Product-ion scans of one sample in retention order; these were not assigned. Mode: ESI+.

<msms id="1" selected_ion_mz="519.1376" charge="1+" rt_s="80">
<mzs>73.0462 91.0566 149.0440 167.0545 239.0941 281.0507 299.0607 344.9754 359.0280 415.0364</mzs>
<intensities>19 24 24 46 11 10 100 25 9 12</intensities>
</msms>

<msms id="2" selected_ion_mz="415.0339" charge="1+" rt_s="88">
<mzs>61.0098 73.0461 91.0565 313.2029 326.9665 331.2138 344.9253 344.9750 345.0247 415.0356</mzs>
<intensities>5 67 93 7 8 5 3 100 2 21</intensities>
</msms>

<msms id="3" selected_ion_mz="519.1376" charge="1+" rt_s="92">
<mzs>73.0461 91.0566 149.0439 162.0491 167.0543 239.0938 281.0507 299.0607 344.9753 434.1539</mzs>
<intensities>22 22 20 31 43 10 11 100 25 15</intensities>
</msms>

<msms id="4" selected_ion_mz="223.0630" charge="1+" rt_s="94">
<mzs>55.0539 61.0392 73.0462 91.0567 95.0846 163.0093 191.0011 207.0324 209.0106 223.0623</mzs>
<intensities>4 10 21 18 5 5 7 14 100 10</intensities>
</msms>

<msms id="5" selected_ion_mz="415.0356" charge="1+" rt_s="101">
<mzs>61.0101 73.0461 91.0565 313.2035 326.9650 331.2138 344.9260 344.9750 345.0241 415.0348</mzs>
<intensities>3 66 96 9 5 6 3 100 3 23</intensities>
</msms>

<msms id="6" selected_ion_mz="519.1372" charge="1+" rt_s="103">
<mzs>73.0461 91.0565 149.0438 167.0544 225.0421 239.0937 281.0499 299.0605 344.9756 359.0274</mzs>
<intensities>20 26 22 45 7 9 11 100 22 8</intensities>
</msms>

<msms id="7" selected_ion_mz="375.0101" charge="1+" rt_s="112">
<mzs>181.9866 199.9971 217.0235 224.9923 243.0026 261.0132 307.0086 332.0037 350.0140 375.0093</mzs>
<intensities>10 10 7 23 100 72 10 17 36 10</intensities>
</msms>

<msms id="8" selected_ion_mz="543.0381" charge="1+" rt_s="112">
<mzs>224.9923 243.0026 261.0132 307.0085 325.0190 332.0039 350.0143 368.0249 375.0095 393.0198</mzs>
<intensities>17 68 41 14 9 41 82 16 100 98</intensities>
</msms>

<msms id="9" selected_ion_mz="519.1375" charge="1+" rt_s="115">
<mzs>73.0461 91.0566 149.0438 167.0543 225.0419 239.0934 281.0506 299.0605 344.9755 359.0271</mzs>
<intensities>20 24 24 43 7 10 12 100 22 11</intensities>
</msms>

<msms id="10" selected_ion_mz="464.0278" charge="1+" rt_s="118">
<mzs>241.9639 259.9745 306.9893 324.9998 334.9873 352.9960 353.0459 362.0011 371.0062 464.0272</mzs>
<intensities>6 5 5 8 7 100 3 4 51 45</intensities>
</msms>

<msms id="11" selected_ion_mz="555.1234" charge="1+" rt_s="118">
<mzs>140.0009 158.0109 167.9959 186.0063 204.0172 251.0334 269.0437 287.0530 297.0384 315.0490</mzs>
<intensities>7 8 10 34 22 10 12 9 32 100</intensities>
</msms>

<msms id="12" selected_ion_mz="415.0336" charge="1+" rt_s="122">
<mzs>61.0099 73.0461 91.0565 295.1928 313.2039 326.9675 331.2137 344.9751 345.0241 415.0348</mzs>
<intensities>3 61 98 3 14 7 7 100 3 17</intensities>
</msms>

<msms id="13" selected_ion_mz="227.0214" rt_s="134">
<mzs>55.0537 56.9644 57.0694 69.0693 84.9591 107.0850 117.0388 210.9890 211.0088 227.0217</mzs>
<intensities>23 16 17 17 12 14 15 14 18 100</intensities>
</msms>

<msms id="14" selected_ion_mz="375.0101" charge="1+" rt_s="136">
<mzs>169.0347 181.9864 199.9970 224.9923 243.0026 261.0132 307.0087 332.0042 350.0143 375.0095</mzs>
<intensities>10 10 10 23 100 74 9 16 33 8</intensities>
</msms>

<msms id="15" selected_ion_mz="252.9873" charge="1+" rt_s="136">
<mzs>55.0538 57.0694 69.0692 83.0848 201.0461 209.0153 227.0253 237.0096 245.0109 245.0357</mzs>
<intensities>3 4 3 2 5 4 25 3 3 100</intensities>
</msms>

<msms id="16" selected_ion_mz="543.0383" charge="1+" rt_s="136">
<mzs>169.0346 224.9921 243.0025 261.0132 307.0088 332.0040 350.0143 368.0249 375.0098 393.0201</mzs>
<intensities>18 19 74 52 19 42 90 16 100 96</intensities>
</msms>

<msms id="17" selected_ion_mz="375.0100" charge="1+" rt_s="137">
<mzs>169.0347 224.9922 225.9952 243.0028 244.0049 261.0135 262.0157 333.0075 351.0168 369.0277</mzs>
<intensities>31 24 19 100 79 80 59 24 53 13</intensities>
</msms>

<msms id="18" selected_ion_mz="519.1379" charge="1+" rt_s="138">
<mzs>73.0461 91.0566 149.0439 167.0544 239.0939 281.0510 299.0605 344.9754 359.0262 415.0357</mzs>
<intensities>21 25 22 42 10 10 100 21 9 8</intensities>
</msms>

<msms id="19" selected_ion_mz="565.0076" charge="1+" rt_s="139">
<mzs>341.2361 371.9915 396.9911 414.9912 433.0002 439.9852 451.0087 457.9941 522.0008 565.0071</mzs>
<intensities>6 7 26 35 41 16 10 16 6 100</intensities>
</msms>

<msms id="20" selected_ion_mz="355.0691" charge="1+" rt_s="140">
<mzs>72.0802 73.0462 74.0457 91.0566 92.0562 169.0348 269.9772 285.0088 286.0088 311.2930</mzs>
<intensities>24 80 14 100 18 22 12 25 74 10</intensities>
</msms>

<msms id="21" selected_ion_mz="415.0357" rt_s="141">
<mzs>73.0461 91.0565 265.0589 313.2038 325.9897 326.9655 331.2125 344.9751 399.0052 415.0351</mzs>
<intensities>74 95 3 8 3 9 3 100 3 22</intensities>
</msms>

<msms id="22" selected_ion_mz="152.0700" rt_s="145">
<mzs>56.0491 79.0536 80.0489 96.0437 96.0800 106.0644 110.0592 124.0749 134.0593 152.0704</mzs>
<intensities>28 36 32 29 28 52 100 48 41 55</intensities>
</msms>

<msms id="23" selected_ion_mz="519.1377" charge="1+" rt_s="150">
<mzs>73.0461 91.0565 149.0438 167.0543 239.0939 281.0512 283.0294 299.0606 344.9755 359.0275</mzs>
<intensities>22 25 23 44 11 11 8 100 24 9</intensities>
</msms>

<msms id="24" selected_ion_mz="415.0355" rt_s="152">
<mzs>61.0099 73.0461 75.0256 91.0565 313.2034 326.9658 331.2157 344.9256 344.9751 415.0352</mzs>
<intensities>3 74 3 98 12 8 6 3 100 24</intensities>
</msms>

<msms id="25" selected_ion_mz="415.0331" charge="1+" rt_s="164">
<mzs>61.0100 73.0461 91.0565 295.1936 313.2038 326.9660 331.2140 344.9750 345.0244 415.0357</mzs>
<intensities>3 73 100 3 11 7 6 100 3 22</intensities>
</msms>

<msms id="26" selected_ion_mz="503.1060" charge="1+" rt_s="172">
<mzs>73.0462 91.0567 149.0440 167.0546 168.0551 299.0607 300.0611 344.9756 345.9755 416.0360</mzs>
<intensities>46 44 45 80 27 75 100 19 28 20</intensities>
</msms>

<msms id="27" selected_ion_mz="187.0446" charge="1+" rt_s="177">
<mzs>56.9644 69.0330 100.9902 101.0076 119.0181 131.0847 137.0286 144.9967 145.0336 163.0443</mzs>
<intensities>25 5 4 27 100 4 29 4 14 5</intensities>
</msms>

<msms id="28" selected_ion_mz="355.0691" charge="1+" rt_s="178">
<mzs>72.0802 73.0462 74.0457 74.0499 91.0567 92.0562 269.9778 285.0086 286.0093 311.2933</mzs>
<intensities>20 66 10 6 100 16 17 22 54 8</intensities>
</msms>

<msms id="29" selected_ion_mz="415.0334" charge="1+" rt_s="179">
<mzs>61.0096 73.0461 91.0565 313.2034 326.9659 331.2139 344.9750 345.0236 399.0012 415.0352</mzs>
<intensities>2 72 100 8 8 3 95 3 3 20</intensities>
</msms>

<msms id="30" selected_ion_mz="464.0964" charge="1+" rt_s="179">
<mzs>187.0017 194.0480 212.0581 220.0271 238.0378 241.0123 256.0485 332.0547 349.0688 464.0954</mzs>
<intensities>11 59 28 11 100 7 96 44 7 12</intensities>
</msms>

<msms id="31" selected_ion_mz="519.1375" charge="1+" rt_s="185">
<mzs>73.0461 91.0566 149.0437 167.0543 239.0938 281.0508 283.0289 299.0604 344.9753 415.0348</mzs>
<intensities>20 23 22 41 10 11 9 100 21 9</intensities>
</msms>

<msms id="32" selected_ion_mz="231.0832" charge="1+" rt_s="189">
<mzs>55.0538 67.0539 69.0694 70.0645 84.9592 91.0537 119.0846 147.0136 161.0285 231.0829</mzs>
<intensities>8 6 9 11 6 8 9 10 9 100</intensities>
</msms>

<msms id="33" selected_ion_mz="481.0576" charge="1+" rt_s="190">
<mzs>79.0736 136.0750 158.9552 165.0538 182.0800 188.8916 282.9120 299.9838 317.9945</mzs>
<intensities>5 16 6 18 17 7 6 23 100</intensities>
</msms>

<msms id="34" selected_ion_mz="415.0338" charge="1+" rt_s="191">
<mzs>61.0101 73.0461 75.0254 91.0565 313.2033 326.9656 331.2122 344.9754 345.0243 415.0356</mzs>
<intensities>3 74 3 90 7 8 5 100 4 23</intensities>
</msms>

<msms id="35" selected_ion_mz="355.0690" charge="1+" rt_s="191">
<mzs>72.0802 73.0462 74.0457 74.0498 91.0567 92.0561 269.9774 285.0082 286.0089 311.2939</mzs>
<intensities>25 70 11 7 100 13 14 25 68 9</intensities>
</msms>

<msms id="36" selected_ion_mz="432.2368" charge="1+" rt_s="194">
<mzs>73.0461 91.0565 188.0583 189.0427 206.0689 224.0793 301.1429 319.1527 337.1631 362.0251</mzs>
<intensities>10 12 9 6 25 17 21 100 15 6</intensities>
</msms>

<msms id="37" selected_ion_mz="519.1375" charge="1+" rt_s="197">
<mzs>73.0461 91.0566 149.0439 167.0544 239.0935 281.0506 299.0604 344.9750 359.0274 415.0344</mzs>
<intensities>20 24 19 46 8 11 100 23 9 9</intensities>
</msms>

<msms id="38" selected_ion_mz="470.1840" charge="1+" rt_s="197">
<mzs>228.0202 246.0305 256.0159 262.0265 274.0258 290.0215 357.0991 375.1094 393.1218 470.1830</mzs>
<intensities>11 6 12 6 19 8 23 30 8 100</intensities>
</msms>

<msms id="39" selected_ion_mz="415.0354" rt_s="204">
<mzs>61.0099 73.0461 91.0565 295.1929 313.2037 326.9659 331.2152 344.9752 345.0246 415.0363</mzs>
<intensities>4 71 91 2 12 7 6 100 3 16</intensities>
</msms>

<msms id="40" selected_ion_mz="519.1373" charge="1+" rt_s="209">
<mzs>73.0461 91.0564 149.0438 167.0542 225.0405 239.0946 281.0498 299.0603 344.9751 359.0269</mzs>
<intensities>25 28 21 46 8 9 14 100 23 11</intensities>
</msms>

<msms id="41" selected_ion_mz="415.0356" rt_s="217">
<mzs>73.0460 91.0565 107.1335 295.1928 313.2033 326.9645 331.2143 344.9750 399.0058 415.0355</mzs>
<intensities>61 83 3 4 26 8 10 100 3 24</intensities>
</msms>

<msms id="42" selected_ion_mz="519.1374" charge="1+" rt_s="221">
<mzs>73.0460 91.0565 149.0437 167.0543 239.0936 281.0510 299.0605 344.9751 359.0272 415.0344</mzs>
<intensities>15 18 21 46 11 10 100 20 8 11</intensities>
</msms>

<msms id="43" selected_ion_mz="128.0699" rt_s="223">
<mzs>55.0538 57.0443 67.0411 70.0645 80.0488 82.0644 86.0593 100.0749 110.0591 128.0698</mzs>
<intensities>28 7 12 100 9 97 7 78 11 50</intensities>
</msms>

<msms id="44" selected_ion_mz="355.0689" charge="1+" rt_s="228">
<mzs>72.0802 73.0462 74.0458 91.0567 92.0563 267.9996 269.9774 285.0096 286.0093 311.2913</mzs>
<intensities>30 75 12 100 15 6 15 24 66 13</intensities>
</msms>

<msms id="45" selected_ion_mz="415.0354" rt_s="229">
<mzs>73.0461 79.0204 91.0565 295.1938 313.2031 326.9650 331.2141 344.9750 399.0011 415.0352</mzs>
<intensities>61 3 86 3 20 7 10 100 3 16</intensities>
</msms>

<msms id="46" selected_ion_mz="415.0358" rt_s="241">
<mzs>61.0100 73.0461 91.0565 295.1922 313.2036 326.9655 331.2143 344.9752 399.0012 415.0351</mzs>
<intensities>3 68 100 5 24 5 14 99 4 20</intensities>
</msms>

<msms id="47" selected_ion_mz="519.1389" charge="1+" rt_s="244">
<mzs>73.0461 91.0566 149.0439 167.0542 239.0937 281.0512 283.0298 299.0606 344.9748 415.0344</mzs>
<intensities>23 27 23 43 11 12 9 100 26 10</intensities>
</msms>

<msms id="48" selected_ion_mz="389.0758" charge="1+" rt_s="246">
<mzs>71.9042 84.9590 102.9696 227.0324 237.0176 245.0438 255.0278 273.0383</mzs>
<intensities>2 100 11 18 6 14 79 47</intensities>
</msms>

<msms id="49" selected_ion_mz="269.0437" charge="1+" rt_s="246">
<mzs>56.9643 81.0692 84.9590 102.9695 120.9802 209.0225 227.0329 237.0175 245.0434 255.0278</mzs>
<intensities>6 2 100 12 2 5 14 3 4 17</intensities>
</msms>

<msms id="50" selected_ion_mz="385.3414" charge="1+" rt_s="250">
<mzs>73.0461 91.0568 97.0642 109.0641 145.1326 184.1688 185.1728 246.2228 285.0094 286.2558</mzs>
<intensities>44 40 63 51 62 100 81 51 65 66</intensities>
</msms>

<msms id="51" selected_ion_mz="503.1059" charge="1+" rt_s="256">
<mzs>73.0462 91.0567 149.0441 167.0544 168.0549 299.0610 300.0616 344.9747 345.9755 416.0342</mzs>
<intensities>43 49 37 82 28 90 100 29 35 22</intensities>
</msms>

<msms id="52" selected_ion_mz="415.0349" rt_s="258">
<mzs>61.0101 73.0461 91.0565 295.1936 313.2031 326.9651 331.2148 344.9753 345.0242 415.0349</mzs>
<intensities>3 65 84 3 23 4 12 100 3 19</intensities>
</msms>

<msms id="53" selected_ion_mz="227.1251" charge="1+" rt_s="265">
<mzs>55.0540 56.9645 57.0695 81.0695 84.0798 84.9590 95.0853 107.0847 166.9450 227.1238</mzs>
<intensities>49 55 31 32 26 57 27 33 55 100</intensities>
</msms>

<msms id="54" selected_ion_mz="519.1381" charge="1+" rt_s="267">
<mzs>73.0461 91.0566 149.0439 167.0544 239.0938 281.0512 283.0293 299.0606 344.9754 359.0277</mzs>
<intensities>24 25 25 45 10 12 11 100 24 11</intensities>
</msms>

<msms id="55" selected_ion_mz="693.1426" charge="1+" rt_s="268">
<mzs>208.0273 226.0376 250.0372 278.0327 296.0430 304.0482 306.0276 324.0389 366.0493 384.0591</mzs>
<intensities>100 89 39 91 21 26 49 21 25 49</intensities>
</msms>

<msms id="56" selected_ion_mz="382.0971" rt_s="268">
<mzs>134.0594 192.0499 210.0604 223.9997 228.0710 246.0604 264.0711 288.0713 306.0819 368.0821</mzs>
<intensities>27 17 100 27 46 12 10 39 17 10</intensities>
</msms>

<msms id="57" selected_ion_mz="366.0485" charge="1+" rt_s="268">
<mzs>134.0590 192.0499 210.0257 210.0601 228.0709 246.0610 264.0710 288.0704 306.0812 309.2773</mzs>
<intensities>23 15 8 100 43 11 10 41 9 8</intensities>
</msms>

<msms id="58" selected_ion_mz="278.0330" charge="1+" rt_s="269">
<mzs>56.9644 84.9590 98.9746 126.9695 134.0592 144.9800 162.9906 208.0267 226.0374 236.1718</mzs>
<intensities>9 26 10 48 16 100 60 10 6 11</intensities>
</msms>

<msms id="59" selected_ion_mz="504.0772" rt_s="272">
<mzs>73.0463 91.0567 149.0442 167.0545 168.0549 213.0039 267.0139 299.0610 300.0612 345.9763</mzs>
<intensities>48 50 50 94 32 23 26 80 100 38</intensities>
</msms>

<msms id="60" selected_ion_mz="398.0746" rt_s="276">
<mzs>126.9694 144.9803 208.0274 226.0379 250.0380 262.0382 278.0332 296.0446 304.0490 306.0277</mzs>
<intensities>9 9 100 71 22 8 45 11 8 16</intensities>
</msms>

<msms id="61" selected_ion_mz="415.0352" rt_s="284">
<mzs>73.0461 91.0565 295.1956 313.2040 326.9663 331.2146 344.9753 345.0239 399.0062 415.0356</mzs>
<intensities>70 93 5 23 8 15 100 3 3 24</intensities>
</msms>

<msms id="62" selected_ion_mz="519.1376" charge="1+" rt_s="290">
<mzs>73.0461 91.0566 149.0439 167.0545 225.0416 239.0935 281.0510 299.0605 344.9757 359.0266</mzs>
<intensities>21 22 23 43 8 11 11 100 21 13</intensities>
</msms>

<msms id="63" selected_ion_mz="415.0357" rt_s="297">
<mzs>61.0100 73.0461 91.0565 295.1936 313.2036 326.9647 331.2140 344.9261 344.9749 415.0349</mzs>
<intensities>4 74 97 7 22 8 11 4 100 16</intensities>
</msms>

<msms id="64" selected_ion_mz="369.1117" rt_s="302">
<mzs>56.9645 109.1006 147.1161 176.0376 178.0532 196.0637 204.0326 222.0429 240.0534 369.1108</mzs>
<intensities>49 4 5 9 88 29 16 100 47 15</intensities>
</msms>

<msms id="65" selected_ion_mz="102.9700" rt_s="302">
<mzs>50.0150 51.0227 77.0381 95.0486</mzs>
<intensities>1 22 94 100</intensities>
</msms>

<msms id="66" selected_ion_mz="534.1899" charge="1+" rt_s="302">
<mzs>56.9644 178.0532 196.0636 210.0488 222.0428 240.0531 254.0687 351.0997 369.1105 387.1212</mzs>
<intensities>5 7 30 2 23 100 8 6 98 12</intensities>
</msms>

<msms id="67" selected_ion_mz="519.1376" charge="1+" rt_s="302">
<mzs>73.0461 91.0566 149.0440 167.0545 281.0505 299.0606 344.9755 354.1356 371.1446 372.1466</mzs>
<intensities>22 27 20 44 12 100 22 21 11 40</intensities>
</msms>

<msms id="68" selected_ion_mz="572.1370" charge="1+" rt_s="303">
<mzs>242.9940 307.0265 333.0054 335.0217 351.0164 353.0316 404.0432 425.0686 481.0816 572.1363</mzs>
<intensities>8 8 10 9 16 10 8 13 54 100</intensities>
</msms>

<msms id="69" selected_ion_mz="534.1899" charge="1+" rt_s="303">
<mzs>175.0073 178.0533 179.0563 204.0324 222.0429 223.0462 240.0534 241.0563 369.1112 370.1146</mzs>
<intensities>13 22 9 9 72 37 45 17 45 100</intensities>
</msms>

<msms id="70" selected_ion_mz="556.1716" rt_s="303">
<mzs>120.0801 149.0226 210.0493 300.0385 391.0929 409.0930 427.1014 483.1142 501.1256 556.1637</mzs>
<intensities>11 9 13 8 100 12 12 14 14 14</intensities>
</msms>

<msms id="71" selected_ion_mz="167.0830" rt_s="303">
<mzs>79.0536 80.0570 92.0570 94.0726 103.0535 104.0569 108.0518 120.0801 121.0834 132.0518</mzs>
<intensities>2 2 2 4 4 23 2 15 100 2</intensities>
</msms>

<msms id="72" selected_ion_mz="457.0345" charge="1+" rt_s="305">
<mzs>96.9568 213.0065 230.0089 248.0179 285.0149 286.0232 327.9766 377.0771 395.0875 457.0359</mzs>
<intensities>2 2 18 2 17 4 3 100 10 4</intensities>
</msms>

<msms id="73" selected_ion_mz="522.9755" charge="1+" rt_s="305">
<mzs>174.0515 196.0334 230.0087 275.9898 309.9657 327.9762 363.0616 381.0719 443.0178 461.0302</mzs>
<intensities>11 7 4 2 8 5 100 25 52 3</intensities>
</msms>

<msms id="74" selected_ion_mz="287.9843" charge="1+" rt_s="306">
<mzs>97.9909 116.0014 134.0119 190.0175 206.0119 208.0275 224.0221 226.0380 269.9750 287.9841</mzs>
<intensities>11 10 5 5 4 98 6 74 10 100</intensities>
</msms>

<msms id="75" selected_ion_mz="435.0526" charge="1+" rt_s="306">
<mzs>208.0273 209.0299 226.0383 227.0418 269.9731 287.9836 288.9864 305.9942 306.9975 356.0987</mzs>
<intensities>25 14 18 12 9 100 82 46 36 15</intensities>
</msms>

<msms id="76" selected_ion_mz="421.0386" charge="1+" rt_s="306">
<mzs>57.0697 97.9905 208.0272 226.0377 269.9736 287.9839 292.1126 305.9942 341.1165 359.1239</mzs>
<intensities>2 3 22 16 8 100 2 41 2 2</intensities>
</msms>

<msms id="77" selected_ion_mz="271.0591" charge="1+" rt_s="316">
<mzs>84.9594 96.0441 140.0160 149.0051 166.0316 182.0265 208.0422 271.0602</mzs>
<intensities>6 1 100 1 14 22 17 1</intensities>
</msms>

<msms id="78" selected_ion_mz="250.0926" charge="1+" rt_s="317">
<mzs>56.9644 78.0322 84.9590 136.0610 178.0533 196.0636 201.0014 222.0427 240.0542 250.0918</mzs>
<intensities>19 3 21 100 13 5 4 9 5 3</intensities>
</msms>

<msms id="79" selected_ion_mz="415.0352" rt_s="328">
<mzs>61.0100 73.0461 91.0565 295.1939 313.2035 326.9667 331.2140 344.9260 344.9749 415.0347</mzs>
<intensities>4 71 87 5 21 8 16 3 100 19</intensities>
</msms>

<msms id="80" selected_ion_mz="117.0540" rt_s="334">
<mzs>56.9644 70.9799 71.0679 84.9590 90.0457 91.0536 102.9696 115.0535 117.0565</mzs>
<intensities>100 1 2 97 1 2 12 2 2</intensities>
</msms>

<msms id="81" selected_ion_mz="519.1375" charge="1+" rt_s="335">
<mzs>73.0461 91.0565 149.0439 167.0542 239.0934 281.0505 299.0605 344.9747 359.0266 415.0347</mzs>
<intensities>22 23 22 45 10 12 100 26 10 9</intensities>
</msms>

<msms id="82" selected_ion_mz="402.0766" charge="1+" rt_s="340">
<mzs>62.9815 82.9806 104.9916 116.9914 132.9859 211.0204 221.0022 226.0439 264.7326 402.0744</mzs>
<intensities>8 4 25 24 4 57 55 100 4 9</intensities>
</msms>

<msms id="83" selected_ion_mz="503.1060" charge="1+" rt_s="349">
<mzs>73.0462 91.0566 149.0440 167.0545 168.0552 299.0607 300.0610 344.9752 345.9745 416.0371</mzs>
<intensities>44 51 43 100 32 70 99 27 38 23</intensities>
</msms>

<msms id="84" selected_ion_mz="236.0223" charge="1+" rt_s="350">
<mzs>56.9644 84.9591 102.9696 120.9801 134.0593 190.0170 208.0274 218.0117 226.0379 236.0222</mzs>
<intensities>7 100 11 2 27 2 16 5 13 7</intensities>
</msms>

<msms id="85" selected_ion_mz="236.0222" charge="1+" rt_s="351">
<mzs>56.9644 73.0462 84.9590 85.9624 102.9695 134.0592 135.0625 209.0303 223.0626 227.0408</mzs>
<intensities>9 10 100 12 12 14 25 16 23 14</intensities>
</msms>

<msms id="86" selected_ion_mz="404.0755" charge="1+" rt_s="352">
<mzs>101.9491 119.9596 134.0591 137.9700 208.0270 226.0374 235.0012 253.0121 271.0225 289.0328</mzs>
<intensities>40 11 28 3 24 16 4 56 100 5</intensities>
</msms>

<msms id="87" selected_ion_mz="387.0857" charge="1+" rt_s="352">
<mzs>73.0461 84.9589 91.0566 134.0592 208.0272 218.0113 226.0378 236.0222 254.0326 355.0694</mzs>
<intensities>12 66 16 36 25 13 16 100 75 13</intensities>
</msms>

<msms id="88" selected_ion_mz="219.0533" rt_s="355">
<mzs>56.9644 112.9902 115.0059 131.0008 133.0164 139.0121 151.0269 189.0424 191.0581 209.0688</mzs>
<intensities>100 11 18 12 44 9 21 6 22 7</intensities>
</msms>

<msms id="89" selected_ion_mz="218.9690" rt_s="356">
<mzs>56.9646 131.0011 133.0167 139.0125 149.0116 151.0273 165.0429 169.0379 191.0584 209.0689</mzs>
<intensities>100 7 18 10 15 50 6 8 9 18</intensities>
</msms>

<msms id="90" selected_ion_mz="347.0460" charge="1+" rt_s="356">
<mzs>56.9646 115.0063 133.0166 151.0272 185.0116 191.0583 209.0689 248.9732 285.0996 347.0455</mzs>
<intensities>37 8 42 36 8 100 93 9 8 16</intensities>
</msms>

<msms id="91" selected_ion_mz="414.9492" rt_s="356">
<mzs>73.0465 91.0570 139.0126 157.0831 218.9690 295.1948 313.2036 326.9673 331.2137 344.9751</mzs>
<intensities>54 71 19 4 100 4 17 5 9 78</intensities>
</msms>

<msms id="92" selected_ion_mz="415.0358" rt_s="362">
<mzs>73.0461 91.0565 295.1944 313.2033 326.9661 331.2141 344.9258 344.9750 369.2297 415.0359</mzs>
<intensities>67 95 7 23 8 12 3 100 3 24</intensities>
</msms>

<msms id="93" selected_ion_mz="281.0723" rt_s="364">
<mzs>73.0465 181.0715 221.0519 239.0619 249.0464 253.0006 257.0721 266.9989 267.0565 271.0118</mzs>
<intensities>2 3 3 23 4 4 100 5 35 6</intensities>
</msms>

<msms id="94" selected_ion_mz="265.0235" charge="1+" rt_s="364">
<mzs>57.0695 67.0538 81.0692 95.0849 221.0521 239.0617 249.0463 255.0396 257.0431 257.0721</mzs>
<intensities>5 3 2 3 3 21 2 4 5 100</intensities>
</msms>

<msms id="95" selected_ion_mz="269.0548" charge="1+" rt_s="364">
<mzs>56.9646 88.9521 194.0229 212.0337 219.0192 237.0289 255.0394 259.0327 259.0699 269.0543</mzs>
<intensities>15 4 5 4 6 23 100 5 11 5</intensities>
</msms>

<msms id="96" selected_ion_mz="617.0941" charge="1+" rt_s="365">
<mzs>107.9663 202.2252 333.7177 455.0379 480.0323 498.0463 566.2202 617.0943</mzs>
<intensities>7 5 5 6 13 14 6 100</intensities>
</msms>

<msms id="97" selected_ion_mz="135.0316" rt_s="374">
<mzs>56.9644 70.9796 79.0536 84.9590 88.9898 91.0535 93.0692 95.0485 102.9695 107.0001</mzs>
<intensities>40 5 4 100 4 2 3 3 12 5</intensities>
</msms>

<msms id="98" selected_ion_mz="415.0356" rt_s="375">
<mzs>61.0100 73.0461 91.0565 295.1929 313.2033 326.9664 331.2145 344.9753 345.0249 415.0358</mzs>
<intensities>3 67 93 3 20 8 12 100 3 16</intensities>
</msms>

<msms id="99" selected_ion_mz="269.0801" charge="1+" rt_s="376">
<mzs>56.9644 84.9590 148.0272 160.0272 178.0378 192.0538 223.0753 241.0850 255.1007 259.0956</mzs>
<intensities>1 2 2 10 11 2 7 100 8 63</intensities>
</msms>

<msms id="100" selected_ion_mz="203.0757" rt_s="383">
<mzs>56.9644 84.9590 102.9695 115.0232 117.0389 133.0338 135.0494 147.0320 175.0806 203.0760</mzs>
<intensities>77 100 12 17 36 13 26 10 12 14</intensities>
</msms>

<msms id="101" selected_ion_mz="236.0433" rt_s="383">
<mzs>56.9644 57.0695 84.9591 112.9902 131.0007 133.0164 149.0116 151.0271 189.0424 191.0582</mzs>
<intensities>100 18 37 23 23 34 12 17 32 36</intensities>
</msms>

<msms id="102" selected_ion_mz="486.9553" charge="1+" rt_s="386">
<mzs>96.9565 218.0080 227.9681 227.9936 230.0100 246.0040 291.9554 309.9654 333.0504 359.0315</mzs>
<intensities>10 3 5 100 7 45 12 14 3 13</intensities>
</msms>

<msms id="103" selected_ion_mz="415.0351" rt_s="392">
<mzs>73.0461 91.0565 105.0721 107.9665 313.2033 326.9656 331.2150 344.9749 345.0245 415.0349</mzs>
<intensities>58 85 3 2 17 7 11 100 3 25</intensities>
</msms>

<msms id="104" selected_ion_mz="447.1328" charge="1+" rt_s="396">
<mzs>174.0220 192.0326 206.0482 215.0485 217.0641 235.0746 243.0441 261.0539 279.0643 402.1113</mzs>
<intensities>6 9 4 6 27 20 7 100 54 6</intensities>
</msms>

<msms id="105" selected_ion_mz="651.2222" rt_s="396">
<mzs>188.0697 217.0638 235.0743 243.0433 261.0537 279.0640 316.0592 402.1110 430.1062 447.1322</mzs>
<intensities>6 14 4 14 100 30 8 7 8 21</intensities>
</msms>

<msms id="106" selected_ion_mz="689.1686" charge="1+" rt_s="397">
<mzs>244.9746 262.9850 317.0107 335.0210 374.0325 390.0268 392.0432 485.0831 503.0898 689.1686</mzs>
<intensities>18 12 28 22 61 14 49 12 100 46</intensities>
</msms>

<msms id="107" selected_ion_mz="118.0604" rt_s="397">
<mzs>65.0381 91.0535 118.0643</mzs>
<intensities>7 100 48</intensities>
</msms>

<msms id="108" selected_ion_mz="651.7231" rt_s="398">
<mzs>217.0641 243.0439 261.0539 262.0570 279.0642 316.0593 402.1116 430.1070 447.1332 448.1335</mzs>
<intensities>15 10 100 10 30 9 11 12 42 11</intensities>
</msms>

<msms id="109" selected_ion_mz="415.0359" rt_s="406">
<mzs>73.0461 91.0565 218.8155 295.1925 313.2035 326.9680 331.2141 344.9750 415.0349</mzs>
<intensities>70 100 2 7 21 8 12 94 16</intensities>
</msms>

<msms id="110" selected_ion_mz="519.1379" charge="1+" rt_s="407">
<mzs>73.0461 91.0565 149.0438 167.0544 239.0940 281.0513 283.0294 299.0607 344.9755 415.0357</mzs>
<intensities>25 20 22 42 7 12 10 100 20 11</intensities>
</msms>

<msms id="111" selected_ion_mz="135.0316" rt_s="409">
<mzs>56.9643 70.9796 79.0536 84.9590 88.9897 93.0691 95.0484 102.9695 107.0000 120.9800</mzs>
<intensities>31 5 4 100 6 2 2 12 5 2</intensities>
</msms>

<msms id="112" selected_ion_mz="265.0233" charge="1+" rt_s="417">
<mzs>56.9644 69.0693 84.9590 97.9906 102.9695 154.0278 219.0198 237.0288 255.0390 265.0234</mzs>
<intensities>16 3 42 9 5 8 3 9 100 4</intensities>
</msms>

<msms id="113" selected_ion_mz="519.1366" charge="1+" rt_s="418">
<mzs>73.0461 91.0566 149.0437 167.0543 225.0415 239.0938 281.0510 283.0287 299.0605 344.9748</mzs>
<intensities>23 26 21 46 10 10 12 9 100 24</intensities>
</msms>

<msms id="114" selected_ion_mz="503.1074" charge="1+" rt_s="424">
<mzs>73.0461 91.0565 149.0439 167.0543 239.0940 281.0504 299.0603 344.9753 359.0269 415.0356</mzs>
<intensities>30 24 31 60 13 11 100 30 15 14</intensities>
</msms>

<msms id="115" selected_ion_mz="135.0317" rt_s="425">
<mzs>56.9644 70.9797 79.0536 84.9590 88.9898 91.0536 93.0691 95.0484 102.9695 107.0001</mzs>
<intensities>42 7 6 100 5 3 3 4 12 6</intensities>
</msms>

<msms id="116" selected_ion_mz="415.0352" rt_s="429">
<mzs>73.0461 91.0565 149.0433 295.1931 313.2036 326.9657 331.2143 335.0995 344.9750 415.0355</mzs>
<intensities>66 92 2 4 25 6 13 18 100 23</intensities>
</msms>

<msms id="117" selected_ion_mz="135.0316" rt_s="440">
<mzs>56.9644 70.9797 79.0536 84.9591 88.9899 91.0536 93.0692 95.0485 102.9696 107.0002</mzs>
<intensities>41 8 6 100 6 3 4 4 12 7</intensities>
</msms>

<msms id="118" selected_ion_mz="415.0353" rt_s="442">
<mzs>73.0460 91.0564 244.9996 288.9902 313.0618 313.2036 331.0719 331.2146 344.9748 415.0348</mzs>
<intensities>69 94 7 8 17 24 12 9 100 22</intensities>
</msms>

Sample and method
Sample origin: Homo sapiens
Mass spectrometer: Orbitrap Fusion Lumos
Preparation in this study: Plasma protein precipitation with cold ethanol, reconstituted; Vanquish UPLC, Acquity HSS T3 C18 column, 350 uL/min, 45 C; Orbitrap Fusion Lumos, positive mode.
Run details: extract: cold ethanol protein precipitation; material: plasma (NIST RM 8231 suite); group: suite 2 material C; method: C18 HSS T3, positive mode
Dataset: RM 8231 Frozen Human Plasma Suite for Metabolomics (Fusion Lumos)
